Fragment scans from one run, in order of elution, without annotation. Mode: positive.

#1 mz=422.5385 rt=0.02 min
Large (>10%): m/z 131.001,149.013,167.023,393.976,98.974

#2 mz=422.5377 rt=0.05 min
Large (>10%): m/z 131.001,149.010,351.959,167.019,393.969

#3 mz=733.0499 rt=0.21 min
Large (>10%): m/z 644.012,622.029,131.002,377.016,149.010,115.038,623.035
Small (<10%): m/z 602.027,645.011,641.000

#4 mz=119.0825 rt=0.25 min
Large (>10%): m/z 117.056,106.063,103.052
Small (<10%): m/z 90.045,92.048,115.053

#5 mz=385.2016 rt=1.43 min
Large (>10%): m/z 385.201,199.122
Small (<10%): m/z 185.071,200.125,149.071,106.028,185.107,227.117,368.193,367.188,320.140,354.161,161.105,191.081,173.108,137.070,326.163,192.084,150.073

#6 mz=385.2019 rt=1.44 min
Large (>10%): m/z 385.202,199.122,185.069
Small (<10%): m/z 106.028,200.125,185.107,149.069,173.107,186.072,184.073,227.117,320.138,370.175

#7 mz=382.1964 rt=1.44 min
Large (>10%): m/z 199.122,149.071,106.028,191.080,173.107,185.072,161.106,185.104,367.192,100.073,150.074,320.138,171.087,130.063
Small (<10%): m/z 159.094,177.107,184.074,324.140,248.087,158.079,137.068,200.128,227.116,354.159,157.076,382.201,189.088,147.085

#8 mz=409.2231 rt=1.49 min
Large (>10%): m/z 261.122,262.125,106.027
Small (<10%): m/z 161.107,409.226,304.142

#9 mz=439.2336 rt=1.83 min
Large (>10%): m/z 304.143,198.114,305.147,161.107,199.118,437.224
Small (<10%): m/z 172.100,173.105,175.086,349.195,197.108,306.154,171.092,317.146,201.098,106.029,229.093,273.100,275.120,318.161

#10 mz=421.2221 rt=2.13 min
Large (>10%): m/z 261.122,131.001,149.011,262.126
Small (<10%): m/z 421.221,173.107,106.029,161.107,206.082,112.991,98.974

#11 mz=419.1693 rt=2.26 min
Large (>10%): m/z 419.169,261.123,283.105,131.000,171.090,149.010,173.107
Small (<10%): m/z 284.108,161.105,262.123,106.028,296.135,265.097,257.089,144.081,243.113,401.161,231.074,215.116,167.020,225.104

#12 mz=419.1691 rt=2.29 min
Large (>10%): m/z 261.122,131.000,262.124,149.011
Small (<10%): m/z 173.105,419.167,161.105,106.026,171.090

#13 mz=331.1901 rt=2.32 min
Large (>10%): m/z 199.086,331.191,106.027
Small (<10%): m/z 292.107,171.090,329.176,173.105

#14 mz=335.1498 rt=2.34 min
Large (>10%): m/z 199.086,200.089,292.107
Small (<10%): m/z 106.028

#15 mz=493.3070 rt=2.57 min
Large (>10%): m/z 173.106,161.107,493.305,174.110
Small (<10%): m/z 265.153,201.136,171.092,333.208

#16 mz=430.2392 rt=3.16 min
Large (>10%): m/z 430.241,354.189,171.089,296.144,173.105,161.106,355.192,428.181
Small (<10%): m/z 312.169,148.074,147.093,197.107,187.087,412.185,149.111,175.089,265.095,130.062,174.107,144.081,215.115,355.132,151.007,106.028,157.072,159.089,132.082,201.103

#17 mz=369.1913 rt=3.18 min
Large (>10%): m/z 177.101,162.077,106.028,178.104
Small (<10%): m/z 215.117,193.096,175.085,171.091,134.059,369.192

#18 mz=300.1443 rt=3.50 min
Large (>10%): m/z 166.049,224.090,167.053
Small (<10%): m/z 171.092,225.094,182.046,157.072,173.105

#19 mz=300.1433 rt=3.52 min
Large (>10%): m/z 166.049,167.052,224.091
Small (<10%): m/z 171.092,182.045,209.058,106.029

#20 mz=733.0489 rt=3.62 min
Large (>10%): m/z 644.010,622.029,131.000,377.017,149.012
Small (<10%): m/z 623.037,645.012,602.023,641.000,115.036,173.106,161.106

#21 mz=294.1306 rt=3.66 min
Large (>10%): m/z 235.081,177.037,236.084
Small (<10%): m/z 171.092,132.080,239.081,185.070,275.123,156.067,209.074,202.034,159.095,120.044,257.095

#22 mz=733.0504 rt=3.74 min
Large (>10%): m/z 644.009,622.030,131.000,377.017,149.012,645.012
Small (<10%): m/z 115.035,623.034,171.092,602.026,167.021,173.112

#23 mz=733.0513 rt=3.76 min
Large (>10%): m/z 644.009,622.031,130.999,377.018,115.036
Small (<10%): m/z 623.034,149.010,645.014,602.028

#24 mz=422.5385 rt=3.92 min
Large (>10%): m/z 131.001,149.011,304.142,112.990,393.970,167.022
Small (<10%): m/z 98.974,413.975,100.989,415.975,331.953,132.005,289.942,116.985,351.959,329.960,195.090,317.994,56.965,173.103,305.149,287.948

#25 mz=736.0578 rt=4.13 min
Large (>10%): m/z 644.010,622.028,131.000,377.017,645.012,149.010
Small (<10%): m/z 623.033,602.026,115.035

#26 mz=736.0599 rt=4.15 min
Large (>10%): m/z 644.012,622.026,377.014,131.000,645.010
Small (<10%): m/z 149.009,623.029,115.037

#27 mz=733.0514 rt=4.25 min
Large (>10%): m/z 644.014,622.028,377.017,131.000,149.010,115.035,645.017
Small (<10%): m/z 623.035,602.022

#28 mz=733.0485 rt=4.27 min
Large (>10%): m/z 644.011,622.028,377.018,131.001,149.011,115.035
Small (<10%): m/z 645.012,602.025,151.006,623.035

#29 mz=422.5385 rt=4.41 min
Large (>10%): m/z 131.001,149.010,393.971,167.022,112.991
Small (<10%): m/z 98.976,289.940,351.961,377.014,331.956,415.968,413.975,100.987,307.993,116.985,287.946

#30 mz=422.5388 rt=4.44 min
Large (>10%): m/z 131.001,149.010,112.990,98.974,167.020,393.966
Small (<10%): m/z 413.979,415.972,331.956,58.962,351.956,132.003,289.945,100.989,395.967

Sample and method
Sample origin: Mus musculus
Acquired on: maXis
Study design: Untargeted LC-MS/MS metabolomics of mouse samples in a study of e-cigarette vapor exposure.
Extract: methanol
Method: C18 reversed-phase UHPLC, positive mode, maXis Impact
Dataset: SEED - - E-cig
Tags: E-cig vapor, mouse, untargeted, metabolome
